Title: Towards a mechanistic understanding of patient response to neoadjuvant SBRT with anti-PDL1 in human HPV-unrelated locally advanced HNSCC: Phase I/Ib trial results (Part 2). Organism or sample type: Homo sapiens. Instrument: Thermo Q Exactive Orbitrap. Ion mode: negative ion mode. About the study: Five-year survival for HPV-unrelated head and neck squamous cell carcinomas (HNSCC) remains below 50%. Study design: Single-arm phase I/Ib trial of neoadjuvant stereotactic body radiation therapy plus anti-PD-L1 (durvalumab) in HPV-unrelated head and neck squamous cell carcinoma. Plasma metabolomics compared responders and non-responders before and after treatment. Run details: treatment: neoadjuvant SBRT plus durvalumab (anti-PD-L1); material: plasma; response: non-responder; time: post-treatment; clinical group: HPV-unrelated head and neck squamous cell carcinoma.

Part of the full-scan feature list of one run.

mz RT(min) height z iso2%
153.091 4.40 5.5e3 - -
180.859 4.41 7.7e3 - -
138.055 4.41 5.8e3 - -
196.072 4.41 5.0e3 - -
346.055 4.41 4.8e3 - -
253.217 4.41 4.3e3 - -
156.943 4.42 5.3e3 - -
170.081 4.43 6.4e3 - -
177.859 4.43 4.9e3 - -
94.011 4.43 4.8e3 - -
145.014 4.45 7.1e3 - -
121.059 4.48 4.7e3 - -
142.974 4.49 5.3e3 - -
156.997 4.49 5.5e3 - -
203.092 4.49 4.9e3 - -
163.025 4.49 4.7e3 - -
185.056 4.49 3.6e3 - -
130.086 4.50 7.1e3 - -
180.859 4.50 6.8e3 - -
112.022 4.50 6.5e3 - -
154.935 4.50 6.3e3 - -
155.946 4.50 6.2e3 - -
100.014 4.50 6.0e3 - -
112.026 4.50 5.6e3 - -
177.859 4.50 5.3e3 - -
129.988 4.50 5.2e3 - -
102.063 4.50 5.2e3 - -
161.082 4.50 5.0e3 - -
118.028 4.50 4.9e3 - -
239.077 4.50 4.9e3 - -
227.830 4.50 4.8e3 - -
154.927 4.50 4.7e3 - -
184.915 4.50 4.3e3 - -
194.988 4.50 4.1e3 - -
142.995 4.51 5.2e3 - -
201.077 4.51 5.1e3 - -
158.071 4.51 4.2e3 - -
92.963 4.52 6.9e3 - -
156.029 4.52 4.9e3 - -
124.002 4.52 4.5e3 - -
190.928 4.53 7.3e3 - -
144.044 4.53 6.1e3 - -
139.075 4.53 5.2e3 - -
92.013 4.53 5.0e3 - -
153.054 4.54 6.1e3 - -
83.049 4.55 4.6e3 - -
148.039 4.55 4.5e3 - -
207.052 4.56 4.3e3 - -
143.035 4.57 9.0e3 - -
188.057 4.57 4.2e3 - -
158.089 4.57 3.9e3 - -
93.000 4.58 5.9e3 - -
209.067 4.58 5.6e3 - -
218.963 4.58 5.6e3 - -
217.853 4.58 5.5e3 - -
227.830 4.58 5.2e3 - -
167.070 4.58 5.1e3 - -
127.995 4.58 4.4e3 - -
214.949 4.58 4.2e3 - -
154.013 4.58 4.0e3 - -
141.984 4.59 6.4e3 - -
105.029 4.59 5.4e3 - -
122.966 4.59 5.1e3 - -
131.045 4.59 1.1e4 - -
152.885 4.59 6.9e3 - -
172.105 4.59 5.9e3 - -
106.016 4.59 5.7e3 - -
211.882 4.59 4.7e3 - -
180.972 4.60 5.5e3 - -
83.995 4.60 5.4e3 - -
145.024 4.60 5.3e3 - -
162.019 4.62 5.4e3 - -
131.035 4.63 1.8e4 - -
102.008 4.63 4.3e3 - -
181.072 4.64 4.3e3 - -
119.946 4.65 4.1e3 - -
193.023 4.66 4.0e3 - -
134.024 4.66 3.6e3 - -
112.022 4.67 4.0e3 - -
118.950 4.68 6.3e3 - -
142.995 4.68 5.5e3 - -
150.001 4.69 5.5e3 - -
190.061 4.69 5.4e3 - -
93.000 4.69 5.1e3 - -
163.050 4.69 5.1e3 - -
254.961 4.69 4.9e3 - -
183.066 4.69 4.7e3 - -
129.037 4.69 3.7e3 - -
118.925 4.70 4.2e4 - -
120.895 4.70 6.1e3 - -
178.902 4.70 5.9e3 - -
130.094 4.70 5.5e3 - -
172.105 4.70 5.1e3 - -
138.055 4.70 4.5e3 - -
129.988 4.70 4.5e3 - -
154.927 4.70 4.5e3 - -
144.073 4.70 4.3e3 - -
174.040 4.70 3.5e3 - -
118.028 4.70 5.0e3 - -
154.013 4.70 4.7e3 - -
